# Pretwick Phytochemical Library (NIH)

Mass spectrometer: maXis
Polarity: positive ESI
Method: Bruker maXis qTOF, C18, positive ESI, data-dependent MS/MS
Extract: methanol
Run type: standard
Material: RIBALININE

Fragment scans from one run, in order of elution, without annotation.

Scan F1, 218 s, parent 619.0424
mz,intensity
206.9178,365
239.0973,394
254.1483,307
272.9205,346
280.9555,384
286.8610,500
338.8944,307
387.1250,288
403.1624,999
404.0468,355
404.1574,519
411.1186,183
437.0143,327
445.4760,384
466.9767,538
486.8036,202
502.8075,250
563.0444,135

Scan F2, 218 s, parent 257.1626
mz,intensity
103.0533,201
109.9579,187
134.0596,229
134.0766,205
143.0721,219
146.0593,215
160.0784,210
162.0587,201
162.0838,219
185.0513,201
188.0695,999
199.1224,275
200.0694,285
212.0650,210
213.0644,187
216.9246,243
226.0805,229
242.1182,355

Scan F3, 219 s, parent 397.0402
mz,intensity
146.0948,320
264.1021,449
265.1060,407
275.1221,526
275.1503,477
276.1235,404
278.0807,317
282.1391,501
303.1490,334
306.1485,641
310.1032,571
333.1614,372
335.1716,749
351.1694,933
352.1686,425
361.1483,588
379.1645,999
380.1656,536

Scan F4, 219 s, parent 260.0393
mz,intensity
117.0557,110
128.0503,153
132.0813,176
134.0594,296
144.0784,182
157.0958,132
160.0748,184
176.0685,278
185.0448,106
188.0699,999
189.0783,166
200.0684,191
201.0774,111
209.0862,139
224.1097,107
226.0848,147
227.0949,148
242.1171,545

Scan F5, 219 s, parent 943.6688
mz,intensity
444.8801,856
478.1089,999
484.7467,856
536.9057,975
619.9941,832
643.8331,761
674.8624,452
682.2867,880
689.8300,357
714.2184,523
722.8559,737
724.6924,714
747.6912,690
789.1821,547
796.8943,476
829.7742,690
915.3121,547
941.4422,690

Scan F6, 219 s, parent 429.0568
mz,intensity
96.0836,698
141.0795,602
163.2135,575
172.0410,547
190.0804,629
204.0706,588
217.0948,629
252.1062,602
266.1213,575
267.1190,725
283.1049,739
287.1310,588
294.2057,629
305.1305,561
306.1430,999
352.1799,575
380.1779,575
381.1775,602

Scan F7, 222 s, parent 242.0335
mz,intensity
112.9881,353
131.0724,411
132.0769,441
134.9469,431
140.0484,441
140.9472,401
143.0752,411
159.0702,450
162.0536,999
166.0712,392
172.0724,421
180.0926,372
186.9298,431
200.1137,480
201.0568,372
209.0853,519
212.0720,372
227.0929,960

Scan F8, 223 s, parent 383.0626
mz,intensity
107.0886,358
156.1394,277
159.0667,716
170.0576,297
174.0893,999
175.0957,304
183.1503,290
187.0958,304
202.0853,364
242.2191,310
250.9604,364
265.0996,351
267.1516,283
277.0861,338
281.1627,317
349.1581,304
365.1794,391
381.1873,500

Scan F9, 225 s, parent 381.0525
mz,intensity
137.0264,301
159.0678,396
171.1232,420
174.0892,999
185.1028,333
197.0804,293
201.1328,404
203.1646,309
210.0503,436
213.0958,301
227.0927,278
235.0920,404
253.9296,278
274.2473,452
277.1289,301
287.1443,349
328.0926,396
350.1800,285

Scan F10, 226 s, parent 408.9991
mz,intensity
97.9577,233
204.0866,238
214.0788,233
248.0866,233
249.0977,430
250.1081,360
262.0663,308
277.0978,738
277.1289,271
278.1108,299
305.0904,999
306.0913,243
333.0914,598
334.0891,621
344.0320,229
349.0449,261
349.1172,425
350.1248,476

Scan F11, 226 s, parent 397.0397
mz,intensity
121.0826,565
140.0791,535
162.0560,494
168.0802,464
172.0736,645
190.0859,837
191.0886,999
194.0894,464
206.0964,787
214.0963,474
238.0922,817
238.8819,504
240.1078,504
266.1224,494
283.1451,999
297.1133,494
367.1614,878
368.1478,535

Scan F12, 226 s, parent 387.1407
mz,intensity
97.9912,205
174.1005,251
175.0903,257
178.1192,205
204.1103,222
205.1289,999
206.1370,444
211.9004,222
254.8501,64
264.9697,321
283.9995,187

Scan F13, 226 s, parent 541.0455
mz,intensity
95.0155,290
265.9295,311
282.1069,999
283.1080,688
284.0934,282
326.9003,297
342.9070,326
342.9881,268
368.4534,319
377.4656,362
395.4670,391
395.4737,348
442.4650,420
451.4907,398
452.2480,275
463.1610,311
484.1024,297
538.7885,463

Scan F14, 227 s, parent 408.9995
mz,intensity
117.0046,266
192.9115,198
197.0692,198
202.0767,198
219.0786,185
226.9667,223
227.0927,219
236.0848,194
251.1178,211
262.1104,194
277.0936,198
278.1057,384
279.1104,194
305.0927,999
333.0780,493
335.0986,266
349.1184,375
350.1293,388

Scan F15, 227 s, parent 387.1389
mz,intensity
112.0991,214
132.0797,352
156.0820,327
167.2118,289
175.0877,214
178.1156,415
179.1162,308
193.0498,364
199.2264,276
203.8517,239
205.1313,999
219.9131,264
220.8882,232
223.1420,283
231.0175,226
233.1582,276
303.0894,270
316.9412,245

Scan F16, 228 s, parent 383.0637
mz,intensity
124.0417,357
158.0609,412
159.0670,809
173.0893,349
174.0905,999
176.1031,341
187.0956,396
198.0959,380
199.0894,396
202.0512,357
212.1089,357
213.1103,365
223.1102,563
265.0864,389
269.0317,341
279.1603,389
349.1561,523
380.0076,373

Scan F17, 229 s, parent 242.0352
mz,intensity
106.0670,999
128.0548,388
144.0797,470
148.0692,282
167.0729,400
169.0571,282
172.0740,429
181.0875,294
184.0786,353
188.0706,500
189.0746,282
198.1128,376
200.0696,829
200.1020,382
209.0788,306
212.0689,388
213.0796,400
227.0935,300

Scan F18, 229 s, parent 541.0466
mz,intensity
107.9698,200
186.9868,152
228.0656,181
232.9486,171
248.9147,233
272.2635,157
282.0309,171
282.1078,999
283.0345,247
283.1036,224
300.1205,147
320.9115,190
395.9705,181
402.4883,219
406.8885,176
415.8742,176
433.9494,176
454.9272,190

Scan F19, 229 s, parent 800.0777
mz,intensity
100.9628,55
141.1693,57
199.1141,48
210.0561,182
211.0525,42
280.3022,53
281.7535,43
282.1100,999
283.1111,322
283.2388,44
285.9080,50
300.1241,78
409.1559,61
418.8872,54
419.8083,57
468.0184,53
523.1550,43
695.1564,63

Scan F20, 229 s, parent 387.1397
mz,intensity
130.9334,120
148.9569,154
160.0708,180
174.0952,190
175.0922,137
178.1173,114
187.0249,137
196.1232,144
196.9296,160
198.9120,140
205.0669,130
205.1297,999
206.1400,130
212.1120,110
220.8883,154
223.1034,130
371.2401,144
385.2909,114

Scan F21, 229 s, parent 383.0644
mz,intensity
121.0498,147
131.0714,246
144.0906,220
153.0584,162
156.1418,147
164.0103,239
173.0867,143
174.0919,999
175.0953,184
181.0902,143
199.1282,165
207.1070,147
222.1104,250
225.1136,180
254.1390,143
282.1045,143
295.1071,312
295.8774,162

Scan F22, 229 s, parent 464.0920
mz,intensity
175.0930,79
184.0915,280
194.2297,230
198.1016,216
206.1286,316
211.0611,295
278.9775,309
281.9808,86
282.1145,999
282.3184,122
282.3485,93
283.1131,589
321.8713,216
349.9828,302
405.2481,288
451.5333,137
462.2024,273
462.2880,216

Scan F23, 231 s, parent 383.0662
mz,intensity
131.0760,143
142.0653,86
144.0796,134
159.0678,199
160.0702,95
174.0912,999
175.0936,204
188.0962,87
199.1366,90
201.1075,114
205.1303,89
210.1080,104
222.1121,209
227.1203,137
253.1374,87
263.1039,92
282.8906,86
381.1807,163

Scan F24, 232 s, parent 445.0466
mz,intensity
97.0322,157
100.0768,207
119.1544,138
144.0831,506
145.0622,154
153.0559,141
161.0872,166
162.0925,295
171.0738,182
178.0843,132
190.0893,229
192.1019,141
197.0805,166
205.0841,148
222.1121,999
223.1289,138
364.0733,141
443.1597,163

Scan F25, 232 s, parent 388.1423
mz,intensity
128.9573,118
144.0906,140
148.0668,115
149.0249,140
170.9749,112
176.0942,171
178.1224,227
179.1243,90
182.0959,118
205.1290,999
205.1553,149
206.1200,165
206.1395,134
209.1053,84
223.1451,134
268.8327,187
327.2569,100
359.2173,134

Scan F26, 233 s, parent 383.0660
mz,intensity
115.0550,64
131.0738,142
143.0701,231
144.0785,110
158.0593,51
159.0673,237
174.0902,999
175.0948,99
178.0860,78
185.0756,51
186.0902,41
190.0835,93
199.0938,50
222.1091,135
238.1192,60
293.1073,45
324.2071,45
381.1790,43

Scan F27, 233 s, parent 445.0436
mz,intensity
135.0046,421
141.8582,405
144.0808,388
145.0844,363
149.0878,512
161.0820,528
162.0923,619
177.0780,396
190.0905,735
204.0705,471
204.1131,479
222.1130,999
224.1241,413
267.0993,363
283.1012,363
372.1954,446
381.3434,396
443.1770,726

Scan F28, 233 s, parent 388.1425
mz,intensity
149.0261,205
150.0568,268
175.0923,244
176.1057,219
178.1157,443
179.1230,224
189.1074,195
205.1288,999
205.1609,234
206.1328,258
225.1234,127
237.1011,146
261.9235,166
310.0590,141
366.1609,205
383.1878,171
385.1266,146
385.2946,219

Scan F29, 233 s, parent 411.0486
mz,intensity
120.0446,423
162.0889,416
178.9617,343
204.0876,387
219.0727,343
227.0746,430
263.1295,379
264.1026,357
265.1188,350
279.0705,335
317.1609,350
325.1297,438
333.1642,999
351.1709,438
353.1635,350
361.1566,518
393.1762,372
393.1875,715

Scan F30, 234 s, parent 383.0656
mz,intensity
129.0693,21
130.0660,27
131.0729,86
143.0730,88
144.0807,54
159.0679,165
160.0726,44
174.0279,23
174.0916,999
175.0948,117
178.0862,28
187.0971,34
190.0839,28
210.1127,25
222.1116,82
223.1155,23
281.1644,24
351.1685,21

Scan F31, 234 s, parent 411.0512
mz,intensity
183.0963,369
202.0908,369
205.0896,549
219.0874,369
227.0896,414
235.0919,387
264.7203,396
273.1441,441
278.1270,504
291.1105,405
309.0819,396
325.1147,414
351.1665,999
352.1305,378
361.1556,792
362.1688,486
366.1674,378
394.1720,450

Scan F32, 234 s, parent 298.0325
mz,intensity
111.0815,112
115.0584,109
116.0614,114
117.0541,104
140.0459,104
143.0723,177
144.0807,999
145.0826,117
155.0602,210
167.0548,114
203.9966,119
220.7669,101
239.1189,96
242.1228,142
256.0941,104
269.1100,86
281.0995,109
282.1009,104

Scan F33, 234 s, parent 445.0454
mz,intensity
113.0663,321
144.0798,461
145.0508,384
160.0842,468
162.0895,538
187.0602,384
190.0877,818
204.1010,321
222.1123,999
225.1324,314
262.8487,328
275.1180,335
277.1354,328
285.1208,370
312.9957,377
327.1379,412
369.1939,335
373.1674,321

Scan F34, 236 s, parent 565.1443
mz,intensity
143.0713,55
159.0675,98
160.0759,50
174.0915,999
175.0941,135
178.0836,62
190.0891,71
200.1069,60
201.1048,57
210.1121,96
222.1115,330
229.1329,78
252.1350,122
268.1382,51
351.1700,51
383.1967,806
384.1989,229
385.2022,88

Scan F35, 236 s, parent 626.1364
mz,intensity
166.0302,753
174.0964,769
178.1189,769
220.8292,723
221.1281,692
266.9435,661
283.0849,646
296.9466,477
356.0934,876
360.0932,692
372.9641,584
381.1767,630
428.9310,584
429.8424,600
439.8278,507
443.1687,999
503.8217,538
575.3306,676

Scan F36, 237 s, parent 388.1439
mz,intensity
103.0635,45
114.0994,45
119.0676,58
137.9950,40
139.1454,46
144.0787,52
145.0742,41
150.0521,42
173.1366,44
175.0898,57
176.0979,42
178.1201,372
179.1234,100
204.9445,40
205.1304,999
206.1349,208
223.1184,42
276.8641,42

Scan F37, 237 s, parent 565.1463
mz,intensity
131.0815,70
144.0834,71
159.0697,124
162.0916,134
174.0913,999
175.0952,193
187.1039,87
189.1103,81
191.0860,111
210.1064,209
211.1170,84
212.1092,76
214.1111,73
222.1142,326
229.1382,81
351.1846,83
383.1942,853
384.2014,379

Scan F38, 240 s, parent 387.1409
mz,intensity
96.1148,55
154.0003,67
178.1221,369
190.1159,85
196.1342,137
205.0981,88
205.1324,999
205.1751,37
206.1292,125
207.1379,140
208.1019,134
222.1382,61
248.8992,94
281.1056,49
288.1400,70
345.2143,107
355.1171,161

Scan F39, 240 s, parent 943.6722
mz,intensity
107.9676,931
143.0364,114
339.3963,999
341.0593,931
346.2431,977
444.7957,909
457.0306,840
525.8303,545
593.1579,545
623.7955,522
628.3123,363
706.3040,568
753.6179,431
756.9654,386
776.9898,500
786.7735,749
802.6854,636
901.9985,681

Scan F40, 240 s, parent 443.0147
mz,intensity
133.9613,999
225.0248,763
236.1245,708
238.8881,418
257.1141,563
271.8589,454
323.1185,218
338.9821,636
394.9333,490
404.9995,636
427.0816,708
430.7749,236

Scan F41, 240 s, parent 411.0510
mz,intensity
204.1046,579
214.0905,658
229.1126,670
231.1203,624
235.1255,556
242.1104,556
253.0802,647
257.1275,999
269.1305,999
281.0889,874
289.1950,556
295.0869,681
296.1150,772
297.1315,635
309.0943,976
324.1177,749
329.1473,590
367.1663,590

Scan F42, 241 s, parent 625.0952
mz,intensity
156.9609,291
226.8917,139
279.1735,361
302.9716,139
332.2151,139
332.8611,340
344.0800,278
345.0627,229
371.1133,264
373.0521,187
383.1449,201
443.1703,999
444.1621,180
460.7740,278
517.8329,284
530.0924,146
535.2048,347
607.3866,278

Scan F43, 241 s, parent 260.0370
mz,intensity
98.8857,554
101.1308,239
106.0673,467
116.9336,369
117.0542,315
134.0594,999
160.0808,554
176.0635,315
180.9482,402
188.0710,467
188.9241,54
205.9599,423
218.0517,130
218.0838,456
227.0923,434
234.9486,380
242.1216,402

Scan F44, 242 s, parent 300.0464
mz,intensity
116.0678,101
130.0673,130
143.0731,183
144.0792,648
154.0689,111
157.0767,130
158.0757,147
168.0828,116
175.8627,105
253.0928,139
254.0962,126
255.0924,172
256.0986,999
257.1043,297
268.1078,126
269.1056,280
270.1082,181
271.1239,399

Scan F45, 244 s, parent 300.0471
mz,intensity
116.0635,123
117.0668,224
130.0669,121
143.0682,73
144.0808,668
145.0845,108
157.0756,339
183.8834,76
255.0905,263
256.0978,999
257.1029,347
257.7314,79
258.1042,88
268.0966,131
269.1056,195
270.1128,161
271.1227,490
273.1333,121

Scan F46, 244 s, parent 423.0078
mz,intensity
141.9933,480
181.9937,509
182.9050,440
215.0787,779
225.0628,460
257.0789,460
276.1224,500
277.0923,769
278.1380,500
290.1044,440
292.1096,999
320.0917,460
335.1344,450
336.1444,470
351.1599,519
363.1544,519
379.1267,460
421.2200,579

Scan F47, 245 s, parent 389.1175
mz,intensity
112.9604,976
128.9029,906
149.0321,720
205.1296,999
206.1397,929
219.0755,813
265.9879,465
302.8779,767
310.1254,836
313.2139,790

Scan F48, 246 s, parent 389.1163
mz,intensity
107.9657,879
149.0225,999
165.8865,551
173.8942,534
173.9126,379
205.1325,689
240.9167,534
339.8551,672
342.3068,741

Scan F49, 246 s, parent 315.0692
mz,intensity
142.0646,289
144.0762,340
160.0733,252
186.9215,252
197.9868,237
215.1053,459
228.0836,170
253.0709,185
255.0981,385
256.1049,999
257.0958,274
258.0918,192
259.8983,318
271.1203,192
272.1151,200

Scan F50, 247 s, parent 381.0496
mz,intensity
128.8828,671
152.1463,770
158.0702,770
162.0947,613
168.0804,642
175.9237,871
177.0659,699
187.1001,756
197.9784,885
212.1017,642
239.1362,727
251.0801,628
267.1365,813
268.1414,671
271.0892,713
290.1099,628
295.1057,999
321.1756,656

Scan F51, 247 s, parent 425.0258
mz,intensity
199.9464,462
241.8073,472
253.1343,472
290.0980,435
291.0836,796
291.1142,777
294.1363,500
306.0999,731
316.1058,416
317.0939,426
334.0892,666
334.1294,453
337.1150,416
338.1842,555
349.1110,916
361.1189,999
366.1549,472
379.1185,426

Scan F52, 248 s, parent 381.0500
mz,intensity
101.0068,239
174.0930,581
184.0753,217
186.0984,209
198.0900,342
204.0280,220
212.0915,353
227.1179,999
239.1139,220
265.1012,406
266.1007,239
279.1477,646
280.0924,243
293.0927,327
295.1091,638
296.1069,494
299.1317,258
327.1273,251

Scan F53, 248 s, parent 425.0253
mz,intensity
144.9807,555
181.0342,533
199.0917,544
201.1018,588
226.1340,666
274.0727,577
279.1292,821
279.1610,855
291.1129,755
305.1314,866
313.3164,522
334.1143,677
346.0878,566
349.0892,699
349.1147,688
350.1253,932
361.1119,999
393.1498,744

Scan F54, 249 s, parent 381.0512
mz,intensity
172.0732,183
174.0921,235
186.0903,137
198.0895,142
212.0946,166
225.1011,125
227.1183,999
228.1231,206
239.1174,337
251.1169,218
264.1276,193
265.0970,326
266.1011,269
279.1144,142
279.1488,513
280.0832,194
293.0925,406
295.1059,549

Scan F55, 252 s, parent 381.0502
mz,intensity
112.9879,308
135.9798,313
150.1347,298
172.0708,377
174.0898,483
212.0942,356
222.8119,287
227.1171,999
228.1247,313
239.1154,404
251.1334,377
255.9600,319
265.0999,675
279.1466,935
280.0905,393
293.0979,324
295.0491,383
295.1014,983

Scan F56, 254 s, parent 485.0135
mz,intensity
106.0325,228
133.0622,202
215.0847,223
257.0248,177
285.0638,173
287.0027,194
294.9947,173
331.1150,480
332.1193,194
347.9192,198
380.9743,164
384.8885,164
420.2528,177
425.1016,177
425.1567,999
426.1555,734
426.1871,240
427.1777,202

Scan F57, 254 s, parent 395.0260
mz,intensity
166.0506,513
206.0964,458
207.0954,458
212.0859,476
220.1156,560
229.0946,392
240.1141,458
247.0845,420
269.1035,485
279.1537,392
280.1322,485
317.0440,439
319.1401,738
324.2215,430
349.1402,420
350.6644,532
367.1634,999
393.1911,467

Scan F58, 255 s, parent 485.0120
mz,intensity
120.1515,153
126.0984,153
145.0742,147
147.0806,132
165.0698,118
171.0842,170
189.1020,147
197.1336,129
199.2097,123
247.1128,129
269.1200,123
330.9977,141
331.1292,532
332.1198,153
353.1287,132
425.1548,999
426.1552,370
427.1623,159

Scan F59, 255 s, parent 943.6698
mz,intensity
133.9799,254
174.0464,385
269.1657,311
320.9437,410
331.1113,328
376.1031,262
425.1546,999
426.1460,532
426.1709,254
442.4905,287
447.2256,344
453.9726,352
482.1716,328
533.2778,279
661.3840,270
696.2694,352
788.8578,287
837.6875,262

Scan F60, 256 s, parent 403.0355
mz,intensity
105.0715,366
119.0844,520
121.0630,666
128.0661,455
131.0490,999
145.0671,463
145.0933,447
161.0580,463
163.0783,414
171.0908,382
176.0820,390
181.0693,528
187.1219,447
193.1083,422
209.1024,422
222.1384,390
225.0848,390
330.2051,471

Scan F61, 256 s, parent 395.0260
mz,intensity
128.0391,888
132.0817,698
183.0345,935
183.1126,729
197.0721,856
198.0932,666
215.0819,698
216.2540,967
218.7637,904
221.1102,856
232.1140,745
238.0799,825
257.0537,666
279.0940,698
281.1626,999
294.2535,682
320.1526,967
349.1604,713

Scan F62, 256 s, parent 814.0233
mz,intensity
298.8840,341
326.9078,357
352.1204,682
366.9081,317
408.0375,325
425.1545,999
426.1447,262
431.8500,278
436.8067,246
442.1353,278
478.7837,222
480.1129,301
505.8517,325
548.7393,389
554.7982,309
625.1041,285
659.0367,309
760.6393,278

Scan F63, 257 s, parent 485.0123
mz,intensity
128.0571,134
170.9671,119
173.0972,104
225.1654,114
239.1098,104
239.1437,134
241.1237,145
256.1737,109
280.8323,112
307.1537,114
331.1139,226
332.1183,317
333.8680,132
379.1547,109
410.1308,140
425.1553,999
426.1588,439
427.1634,124

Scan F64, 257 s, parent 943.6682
mz,intensity
217.0361,168
243.9381,252
288.9211,213
317.2001,153
331.1031,183
348.1793,134
425.1524,999
426.1550,228
474.0009,198
485.1822,341
494.8245,168
516.8239,158
591.8309,208
623.2394,193
745.0540,247
778.9501,173
860.8234,163
875.5839,213

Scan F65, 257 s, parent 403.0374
mz,intensity
105.9464,549
107.0547,988
117.0762,571
131.0860,527
147.1141,549
158.1087,549
161.0559,571
182.0879,549
183.0794,823
208.1021,527
210.2263,702
217.1271,538
233.0975,999
233.1319,549
237.1237,549
249.1357,560
267.1375,670
401.2276,768

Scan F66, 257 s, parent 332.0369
mz,intensity
109.9497,205
114.9855,231
156.0473,209
198.0596,319
202.0527,231
206.0971,222
214.0441,244
214.0809,218
216.0872,240
224.0708,432
229.0766,231
231.0518,331
238.0848,410
239.0958,218
246.0767,449
254.1187,999
255.1158,384
314.1370,633

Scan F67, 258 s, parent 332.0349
mz,intensity
143.8805,259
187.0659,236
199.0300,268
207.0699,268
212.0701,277
213.0790,303
214.0489,446
214.0958,317
224.0713,589
231.0532,602
238.0830,482
239.0916,486
240.0970,455
246.0803,464
252.0721,308
254.1179,749
282.1093,700
314.1398,999

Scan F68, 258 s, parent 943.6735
mz,intensity
107.9678,406
175.0405,471
185.9840,430
331.1209,300
347.0811,300
425.1550,999
426.1616,569
442.4823,366
459.0844,382
476.8262,325
485.1852,300
488.8615,317
532.8553,325
642.2688,341
652.0761,382
656.7449,317
743.7946,357
746.8482,349

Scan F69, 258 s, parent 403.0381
mz,intensity
128.0604,542
133.0658,723
147.0804,999
148.1226,574
156.0946,553
159.0819,946
168.0921,733
171.0817,553
174.1016,553
183.1147,584
185.0903,755
189.0912,670
192.0861,563
223.1092,808
225.0341,595
252.1189,563
255.1205,627
313.1427,627

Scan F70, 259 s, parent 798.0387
mz,intensity
200.0393,95
226.0653,72
259.1898,87
306.1223,72
331.1175,286
332.1104,78
336.1237,694
337.1232,189
340.2810,82
354.1094,84
425.1061,118
425.1558,999
425.2580,84
426.1580,247
427.1435,84
485.2001,77
599.0140,89
628.1784,72

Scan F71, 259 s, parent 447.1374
mz,intensity
159.0652,239
206.1115,716
240.1050,955
242.9476,716
256.9470,868
262.1010,934
273.0195,674
294.2332,891
302.0789,716
322.2180,739
322.8292,999
333.0795,716
347.9233,934
356.9051,521
399.1574,803
420.7103,978
439.8529,565
441.8797,348

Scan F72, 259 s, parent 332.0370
mz,intensity
145.0094,405
192.1219,303
213.0813,303
214.0518,619
215.0513,354
215.0962,310
225.0766,310
231.0485,765
238.0837,999
239.0883,557
240.0957,354
254.1126,708
255.1214,512
266.0726,297
267.0963,651
282.1096,367
314.1358,632
317.0690,322

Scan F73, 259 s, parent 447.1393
mz,intensity
120.0599,999
128.9528,758
150.0130,586
174.0543,603
198.0932,448
208.0332,482
213.1395,620
229.8153,637
231.0570,500
251.1338,500
286.2278,586
301.8643,551
344.0139,448
347.1662,568
382.0202,327
396.1290,568
411.7164,792
426.5064,465

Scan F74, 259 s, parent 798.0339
mz,intensity
226.1098,121
233.1218,121
289.9370,124
306.1012,158
331.1130,195
332.1211,115
336.1190,344
337.1140,301
338.0779,140
374.8613,118
397.1992,121
416.9790,130
425.1587,999
426.1533,391
492.7503,118
617.3160,118
621.7601,177
663.1818,143
